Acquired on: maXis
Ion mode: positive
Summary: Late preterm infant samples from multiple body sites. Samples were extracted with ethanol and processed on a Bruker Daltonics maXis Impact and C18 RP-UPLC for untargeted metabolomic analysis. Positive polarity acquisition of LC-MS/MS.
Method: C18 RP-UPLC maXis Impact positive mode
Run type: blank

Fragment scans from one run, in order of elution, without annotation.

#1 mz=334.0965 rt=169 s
strong [>20%]: [105.0341 149.0607]
medium [5-20%]: [150.0639 215.0233]
weak [<5%]: [197.0103]

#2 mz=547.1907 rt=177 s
strong [>20%]: [337.1055 338.1092]
medium [5-20%]: [233.0798]

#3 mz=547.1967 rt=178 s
strong [>20%]: [337.1054 338.1100]
medium [5-20%]: [233.0795 339.1143]
weak [<5%]: [234.0827]

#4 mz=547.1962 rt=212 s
strong [>20%]: [337.1069 338.1082]
medium [5-20%]: [233.0790]
weak [<5%]: [339.1063]

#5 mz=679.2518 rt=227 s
strong [>20%]: [337.1054 365.1365 366.1414]
medium [5-20%]: [338.1082]
weak [<5%]: [367.1411]

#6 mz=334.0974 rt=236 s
strong [>20%]: [105.0338 149.0602]
medium [5-20%]: [150.0629 215.0241]

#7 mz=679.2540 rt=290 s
strong [>20%]: [337.1059 365.1378 366.1407]
medium [5-20%]: [338.1091]
weak [<5%]: [367.1451]

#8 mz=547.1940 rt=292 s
strong [>20%]: [337.1065 338.1088]
medium [5-20%]: [233.0782]
weak [<5%]: [215.0273 339.1057 407.0550]

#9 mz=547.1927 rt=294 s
strong [>20%]: [337.1060]
medium [5-20%]: [233.0826 338.1085]

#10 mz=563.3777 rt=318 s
strong [>20%]: [563.3763]
medium [5-20%]: [337.1096 407.0516]
weak [<5%]: [365.1393]

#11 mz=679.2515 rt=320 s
strong [>20%]: [337.1060 365.1373 366.1412]
medium [5-20%]: [338.1086]

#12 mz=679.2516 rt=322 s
strong [>20%]: [337.1051 365.1366 366.1400]
medium [5-20%]: [338.1097]

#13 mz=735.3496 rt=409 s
strong [>20%]: [421.2352]
medium [5-20%]: [321.1440 422.2370 423.2451]
weak [<5%]: [337.1050 437.0845]

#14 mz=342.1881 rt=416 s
strong [>20%]: [105.0348 163.0755]
medium [5-20%]: [106.0349 164.0804 197.0153 215.0267]
weak [<5%]: [323.2380]

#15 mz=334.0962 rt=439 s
strong [>20%]: [105.0341 149.0597]
medium [5-20%]: [150.0618 179.0004 197.0125 215.0239 240.2719]

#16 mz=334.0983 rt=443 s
strong [>20%]: [105.0349 149.0602]
medium [5-20%]: [197.0127 215.0204]

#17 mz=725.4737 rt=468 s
strong [>20%]: [126.0562 144.0660 350.2706 380.2843 398.2904 613.4803]
medium [5-20%]: [145.0710 198.1846 216.1979 237.2214 254.2478 311.2292 338.2729 351.2758 396.2780 399.2969 614.4876 615.4824]

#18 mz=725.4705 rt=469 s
strong [>20%]: [126.0561 144.0662 350.2726 398.2915 613.4817]
medium [5-20%]: [96.0453 142.0489 198.1863 216.1917 254.2552 311.2354 338.2687 351.2743 380.2855 381.2920 397.3011 399.2988 614.4977]

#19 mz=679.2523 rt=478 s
strong [>20%]: [337.1062 365.1381]
medium [5-20%]: [338.1089 366.1393]

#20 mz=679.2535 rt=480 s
strong [>20%]: [337.1067 365.1378]
medium [5-20%]: [338.1101 366.1396]
weak [<5%]: [367.1452]

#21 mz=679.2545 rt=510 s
strong [>20%]: [337.1058 365.1369 366.1422]
medium [5-20%]: [338.1098]
weak [<5%]: [367.1432]

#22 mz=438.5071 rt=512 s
strong [>20%]: [438.5059]
weak [<5%]: [438.4333]

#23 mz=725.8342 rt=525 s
strong [>20%]: [725.8334]
medium [5-20%]: [365.1345]
weak [<5%]: [467.3074]

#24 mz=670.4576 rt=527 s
strong [>20%]: [670.4551]
medium [5-20%]: [667.4035 668.4127]
weak [<5%]: [369.8079]

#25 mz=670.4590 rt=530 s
strong [>20%]: [670.4558]
medium [5-20%]: [667.4100]
weak [<5%]: [352.8028 368.8118 389.2542]

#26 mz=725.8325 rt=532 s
strong [>20%]: [725.8302]
medium [5-20%]: [117.0919 409.2609 467.3180 621.4130 723.6197]
weak [<5%]: [380.2494 723.5101]

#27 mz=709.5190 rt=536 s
strong [>20%]: [365.1381]
medium [5-20%]: [108.0867 115.0755 117.0910 175.1311 186.1234 331.3035 337.1013 366.1398 389.2509 447.2944 505.3350]
weak [<5%]: [157.1230 224.1687 331.2143 367.1476 524.4120 563.3691]

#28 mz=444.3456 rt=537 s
strong [>20%]: [444.3468]
weak [<5%]: [179.0701]

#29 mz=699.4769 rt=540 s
strong [>20%]: [699.4789]
medium [5-20%]: [117.0908 157.1244 337.1091]
weak [<5%]: [175.1329 563.3762 621.4166]

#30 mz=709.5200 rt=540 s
strong [>20%]: [108.0865 365.1378]
medium [5-20%]: [115.0733 117.0936 137.1075 157.1234 166.1287 175.1345 233.1774 331.3053 337.1087 366.1404 447.2964 505.3369 621.4175 679.4600 707.4927]
weak [<5%]: [707.1678]

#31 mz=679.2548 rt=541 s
strong [>20%]: [337.1064 365.1366 366.1413]
medium [5-20%]: [338.1088]
weak [<5%]: [117.0914 367.1459]

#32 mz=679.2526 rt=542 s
strong [>20%]: [337.1066 365.1383 366.1407]
medium [5-20%]: [338.1096]

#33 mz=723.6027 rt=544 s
strong [>20%]: [723.6025]
weak [<5%]: [175.1383 203.0942 232.1129 261.1356 337.1117 409.2643 447.2957 496.8352 621.4074 679.4635]

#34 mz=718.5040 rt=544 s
strong [>20%]: [117.0918 186.1252 233.1804 313.1982 380.2483 389.2550 409.2675 438.2896 438.7827 447.2971 467.3096 467.8121 496.3275 496.8231 505.3332 525.3550 554.3751 621.4140]

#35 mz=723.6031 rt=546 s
strong [>20%]: [723.6026]
weak [<5%]: [117.0898 350.7249 409.2617 467.3077 467.8024 543.9949]

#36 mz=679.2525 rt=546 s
strong [>20%]: [337.1065 365.1379 366.1404 381.3851 645.6323]
medium [5-20%]: [338.1103 364.3594 382.3878 646.6338 663.6396]
weak [<5%]: [100.1118 367.1446 647.6366]

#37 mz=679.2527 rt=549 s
strong [>20%]: [337.1064 365.1382 366.1423]
medium [5-20%]: [338.1080 381.3853 645.6307 646.6362]
weak [<5%]: [364.3558 367.1428]

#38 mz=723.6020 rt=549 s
strong [>20%]: [721.5849 723.5976]
medium [5-20%]: [175.1318 389.2530 409.2636 438.2894 438.7851 525.3514 621.4208]
weak [<5%]: [232.1154 233.1769 351.2261]

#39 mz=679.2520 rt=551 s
strong [>20%]: [337.1064 365.1373 366.1406]
medium [5-20%]: [338.1071 381.3862 645.6304]
weak [<5%]: [364.3619 367.1468 646.6431]

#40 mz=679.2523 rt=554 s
strong [>20%]: [337.1055 365.1377 366.1414]
medium [5-20%]: [338.1089 381.3869 645.6326]
weak [<5%]: [646.6387]

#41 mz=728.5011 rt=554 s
strong [>20%]: [337.1057 725.4985 725.8316 726.1660 726.4995 728.4990]
medium [5-20%]: [338.1083 726.8358]
weak [<5%]: [117.0907 447.2976 563.3873]

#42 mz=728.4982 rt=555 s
strong [>20%]: [725.4966 725.8326 726.1649 726.5029 728.5002]
medium [5-20%]: [337.1092 726.8369]
weak [<5%]: [338.1074 447.2968 725.7072]

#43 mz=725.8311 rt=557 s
strong [>20%]: [725.8326]
medium [5-20%]: [337.1045 723.6082]
weak [<5%]: [115.0766 117.0917 157.1039 157.1217 175.1293 232.1214 331.2086 351.2270 380.2460 389.2544 438.2908 438.8066 447.2997 467.3112 505.3348]

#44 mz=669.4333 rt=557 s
strong [>20%]: [669.4297]
medium [5-20%]: [646.4243 646.9288 667.4038]
weak [<5%]: [337.1116 647.4403]

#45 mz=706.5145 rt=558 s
strong [>20%]: [117.0922 175.1344 365.1379]
medium [5-20%]: [79.0667 87.0457 99.0817 108.0874 115.0767 159.1421 233.1729 337.1055 366.1384 505.3381 563.3727 621.4217]
weak [<5%]: [101.0965]

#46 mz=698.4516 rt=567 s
strong [>20%]: [698.4538]
medium [5-20%]: [337.1073 384.3293]
weak [<5%]: [117.0907 175.1332 300.3014 355.3020 401.3526 665.6050 666.6016 675.4483 675.9532]

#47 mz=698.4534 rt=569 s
strong [>20%]: [698.4545]
medium [5-20%]: [233.1794 384.3262 401.3592 675.4571 675.9562]
weak [<5%]: [337.1077 385.3323]

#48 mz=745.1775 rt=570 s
strong [>20%]: [745.1784]
medium [5-20%]: [117.0932 389.2608 445.2819 447.2924 505.3359 563.3809 737.5126 742.4926 743.0011]
weak [<5%]: [115.0733 337.1095 679.4707 742.8395]

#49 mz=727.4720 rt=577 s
strong [>20%]: [725.4971 725.8328 727.4701]
medium [5-20%]: [87.0452 99.0809 108.0852 115.0740 117.0920 137.1067 157.1229 175.1315 233.1780 447.2981 505.3382 621.4174 679.4563]
weak [<5%]: [389.2528 704.4727]

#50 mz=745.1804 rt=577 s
strong [>20%]: [745.1794]
medium [5-20%]: [337.1064 409.2733 447.2912]
weak [<5%]: [157.1114 232.1117]

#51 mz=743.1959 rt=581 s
strong [>20%]: [117.0895 175.1357 215.1390 337.1087 409.2698 447.2953 467.3103 505.3414 525.3418 554.3729]

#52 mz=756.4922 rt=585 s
strong [>20%]: [756.4933]
medium [5-20%]: [733.4850]
weak [<5%]: [733.9861]

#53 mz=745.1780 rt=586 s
strong [>20%]: [745.1786]
weak [<5%]: [99.0844 115.0788 117.0900 261.1431 351.2235 409.2790 438.2824 438.7892 467.3043 467.8178 475.2992 496.8337 505.3350 525.3450 563.3832 621.4125 679.4573]

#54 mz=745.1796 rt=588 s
strong [>20%]: [745.1783]
weak [<5%]: [87.0440 117.0899 175.1357 186.1110 337.1099 359.2052 409.2702 438.2836 438.7886 447.2964 467.3054 467.8046 496.3331 525.3511 525.8525 621.4144 679.4604]

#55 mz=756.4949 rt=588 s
strong [>20%]: [756.4935]
medium [5-20%]: [351.2278 733.4969]
weak [<5%]: [475.2946]

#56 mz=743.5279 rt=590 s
strong [>20%]: [99.0812 117.0914 174.0704 175.1269 380.2494 389.2510 409.2638 429.2830 438.2841 447.2975 467.3096 467.8093 496.3303 525.3500 563.3783 621.4257 679.4615 680.4677]

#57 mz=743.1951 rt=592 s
strong [>20%]: [117.0926 175.1360 186.1210 232.1184 261.1357 351.2243 409.7688 438.2942 447.2961 467.3138 467.8210 496.3296 505.3323 525.3531 545.3742 554.3708 621.4214 737.5016]

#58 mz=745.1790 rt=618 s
strong [>20%]: [745.1790]
medium [5-20%]: [108.0841 117.0880 157.1228 175.1327 438.7854]
weak [<5%]: [87.0448 115.0738 176.1386 186.1251 203.0909 233.1738 409.2675 438.2906 467.3098 505.3335 737.4958]

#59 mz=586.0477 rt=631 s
strong [>20%]: [558.0153 586.0450]
medium [5-20%]: [117.0912 455.9876 475.9908 559.0179]
weak [<5%]: [365.1368 371.9741]

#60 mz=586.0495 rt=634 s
strong [>20%]: [558.0160 586.0478]
medium [5-20%]: [413.9844 455.9889 475.9960 559.0218]
weak [<5%]: [351.9612 393.9693]

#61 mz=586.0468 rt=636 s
strong [>20%]: [558.0167 586.0488]
medium [5-20%]: [475.9955 559.0200]
weak [<5%]: [413.9830 455.9826]

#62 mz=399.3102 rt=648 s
strong [>20%]: [399.3083]
medium [5-20%]: [116.9732 133.9729 396.4288 397.2903]

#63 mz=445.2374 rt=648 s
strong [>20%]: [443.3362 445.2396]
medium [5-20%]: [179.0749 443.2651]

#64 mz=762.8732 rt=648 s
strong [>20%]: [157.1244 174.0736 175.1347 215.1447 232.1120 233.1137 249.0698 380.2462 409.2633 438.2932 467.3068 496.3381 505.3366 525.3492 554.3805 621.4164 679.4594 737.5059]

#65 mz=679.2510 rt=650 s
strong [>20%]: [337.1061 365.1382 366.1425]
medium [5-20%]: [288.8786 677.4128]
weak [<5%]: [290.8748 338.1079 367.1408]

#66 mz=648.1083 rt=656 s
strong [>20%]: [337.1049 648.1059]
medium [5-20%]: [338.1092]
weak [<5%]: [174.0754 447.2989]

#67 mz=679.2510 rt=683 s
strong [>20%]: [337.1047 365.1360]
medium [5-20%]: [338.1087 366.1420 367.1490 677.4117]

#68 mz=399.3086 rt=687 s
strong [>20%]: [399.3094]
medium [5-20%]: [115.9639 116.9743 117.9608 133.9737 149.9874 151.9824 331.9558 375.9583 397.3000]

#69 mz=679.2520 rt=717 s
strong [>20%]: [337.1025 365.1361]
medium [5-20%]: [338.1081 366.1385 677.4026]

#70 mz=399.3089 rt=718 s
strong [>20%]: [399.3084]
medium [5-20%]: [115.9643 116.9725 133.9747 397.2802]

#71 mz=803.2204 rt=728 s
strong [>20%]: [803.2198]
weak [<5%]: [115.0707 380.7490 409.2632 409.7656 438.2877 438.7866 795.5536 799.4882]

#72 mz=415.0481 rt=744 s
strong [>20%]: [105.0334 149.0597 239.0009 283.0253]
medium [5-20%]: [150.0623 150.9848 168.9926 195.0096 212.9844 230.9947 284.0301]
weak [<5%]: [266.9127]

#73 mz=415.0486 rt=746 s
strong [>20%]: [105.0343 149.0599 239.0002 283.0267]
medium [5-20%]: [150.0635 150.9830 168.9949 195.0111 212.9846 230.9950 265.0150 284.0300]
weak [<5%]: [257.0096]
